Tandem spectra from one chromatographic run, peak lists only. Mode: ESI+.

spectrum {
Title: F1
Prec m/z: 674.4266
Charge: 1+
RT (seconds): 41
74.097;100
119.107;3
147.185;14
183.162;79
185.159;12
622.635;3
}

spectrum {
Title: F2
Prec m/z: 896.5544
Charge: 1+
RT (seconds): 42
74.097;100
147.186;18
183.163;98
185.159;62
204.189;3
292.229;7
294.226;7
303.339;8
401.293;8
403.291;30
405.288;15
565.774;4
786.647;3
}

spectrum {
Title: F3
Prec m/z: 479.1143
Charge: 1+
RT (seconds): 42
165.102;4
187.956;8
193.096;3
205.967;10
285.010;11
303.019;100
321.029;4
326.038;4
479.114;4
}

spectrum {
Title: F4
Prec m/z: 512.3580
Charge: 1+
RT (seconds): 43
74.097;100
147.186;7
183.162;27
185.159;8
220.940;5
277.003;3
300.064;23
318.031;9
}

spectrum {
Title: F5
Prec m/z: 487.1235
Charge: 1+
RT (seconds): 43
60.048;4
70.066;6
74.097;4
87.064;4
118.917;5
177.102;69
213.974;21
265.022;20
281.016;6
283.032;11
309.009;10
311.028;32
487.123;100
}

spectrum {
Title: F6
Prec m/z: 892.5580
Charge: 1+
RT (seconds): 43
74.097;78
147.186;15
183.162;100
185.160;12
292.228;8
294.225;3
401.294;24
403.291;15
}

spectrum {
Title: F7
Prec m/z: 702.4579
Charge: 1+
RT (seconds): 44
54.020;4
74.097;100
106.974;5
147.185;18
170.006;4
183.162;94
185.159;15
226.282;4
292.226;5
303.332;9
401.297;4
423.823;6
426.985;5
619.411;5
660.731;5
682.994;5
}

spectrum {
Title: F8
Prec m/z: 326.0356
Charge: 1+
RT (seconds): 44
165.102;7
177.972;4
187.956;14
205.967;15
285.009;10
303.019;100
326.035;3
}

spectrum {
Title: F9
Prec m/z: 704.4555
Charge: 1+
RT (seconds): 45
74.097;100
90.898;5
147.186;11
183.162;64
185.160;36
303.332;11
355.412;5
623.676;5
}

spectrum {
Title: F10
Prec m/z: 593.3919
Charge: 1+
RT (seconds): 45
74.097;100
89.907;5
98.023;5
98.963;5
147.185;13
161.138;6
183.162;55
185.159;12
472.168;6
}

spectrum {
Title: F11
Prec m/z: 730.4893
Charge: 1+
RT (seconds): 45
74.097;100
147.186;13
183.162;86
185.159;17
292.228;4
}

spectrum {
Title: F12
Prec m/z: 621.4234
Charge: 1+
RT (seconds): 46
74.097;100
147.186;10
183.162;52
185.159;12
}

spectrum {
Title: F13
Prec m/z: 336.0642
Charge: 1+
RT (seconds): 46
165.102;30
193.097;7
195.113;3
251.048;32
265.027;9
267.043;15
269.058;100
283.039;7
285.053;9
292.075;4
295.038;26
313.049;47
}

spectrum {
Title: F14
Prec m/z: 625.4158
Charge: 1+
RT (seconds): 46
74.097;100
147.185;12
183.163;27
185.160;35
223.169;4
}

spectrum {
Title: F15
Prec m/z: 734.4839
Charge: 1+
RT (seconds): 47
74.097;100
147.186;13
183.162;55
185.159;53
218.961;4
294.225;3
}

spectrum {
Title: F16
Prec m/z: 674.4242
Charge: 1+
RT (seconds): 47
74.097;100
147.186;14
183.162;92
185.160;16
221.869;9
286.348;3
292.226;6
294.225;4
303.316;3
}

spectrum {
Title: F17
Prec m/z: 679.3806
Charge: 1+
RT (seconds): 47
74.097;66
96.079;11
132.055;100
134.052;22
147.185;6
183.162;27
185.159;10
203.964;4
205.144;17
222.995;4
241.123;9
271.165;4
350.188;5
352.186;6
}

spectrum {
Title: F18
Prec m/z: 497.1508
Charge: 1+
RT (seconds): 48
177.102;3
224.003;6
247.055;4
261.035;4
275.050;4
291.045;6
293.061;12
321.056;100
497.151;10
}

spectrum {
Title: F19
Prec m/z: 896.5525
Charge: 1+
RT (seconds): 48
74.097;100
147.185;22
183.162;100
184.165;4
185.159;64
220.051;12
292.229;7
294.224;6
401.293;6
403.292;31
405.286;14
550.354;3
550.470;4
595.131;3
688.096;3
}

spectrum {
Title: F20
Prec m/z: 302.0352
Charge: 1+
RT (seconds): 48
74.097;3
98.097;3
125.107;10
153.102;3
198.021;4
225.032;8
233.014;17
243.043;89
261.008;4
279.020;100
279.054;5
297.030;22
}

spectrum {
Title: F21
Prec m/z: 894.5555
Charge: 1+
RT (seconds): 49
74.097;81
147.186;19
183.162;100
185.159;33
292.229;8
294.226;5
401.292;15
403.290;23
405.288;4
}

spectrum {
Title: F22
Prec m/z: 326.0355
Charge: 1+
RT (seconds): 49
165.102;7
177.972;3
187.956;12
205.967;15
285.009;10
303.019;100
326.035;4
}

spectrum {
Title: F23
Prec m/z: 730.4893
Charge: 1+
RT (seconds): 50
74.097;100
147.186;14
183.162;88
185.159;16
292.228;4
}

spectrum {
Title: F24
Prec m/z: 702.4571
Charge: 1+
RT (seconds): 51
58.012;4
74.097;100
147.186;12
183.162;87
185.159;16
220.155;18
292.230;4
558.062;5
}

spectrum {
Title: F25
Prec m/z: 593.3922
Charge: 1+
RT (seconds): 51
74.097;100
132.874;4
138.170;4
147.186;7
183.163;50
185.159;12
}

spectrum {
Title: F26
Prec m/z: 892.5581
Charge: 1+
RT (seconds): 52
74.097;61
147.186;12
183.162;100
185.159;10
292.228;7
401.295;23
403.291;12
}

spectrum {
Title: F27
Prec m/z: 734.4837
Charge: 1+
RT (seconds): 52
74.097;100
147.186;14
183.163;50
184.165;3
185.159;52
294.226;3
}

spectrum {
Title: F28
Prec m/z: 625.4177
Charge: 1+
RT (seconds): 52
74.097;100
75.100;3
147.186;9
183.162;31
185.159;43
}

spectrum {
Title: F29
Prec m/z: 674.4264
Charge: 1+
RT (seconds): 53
66.095;4
74.097;100
120.060;4
147.186;19
183.162;100
185.159;16
252.773;4
294.225;4
303.332;10
}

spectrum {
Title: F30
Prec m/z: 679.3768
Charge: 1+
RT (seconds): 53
74.097;57
78.996;5
96.079;8
109.103;4
132.055;100
132.836;4
134.052;18
183.162;18
205.144;18
241.121;9
350.183;4
}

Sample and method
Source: Bacillus subtilis
Treatment: untreated control
Project: ChemProp2-Xenobiotic Metabolism
MassIVE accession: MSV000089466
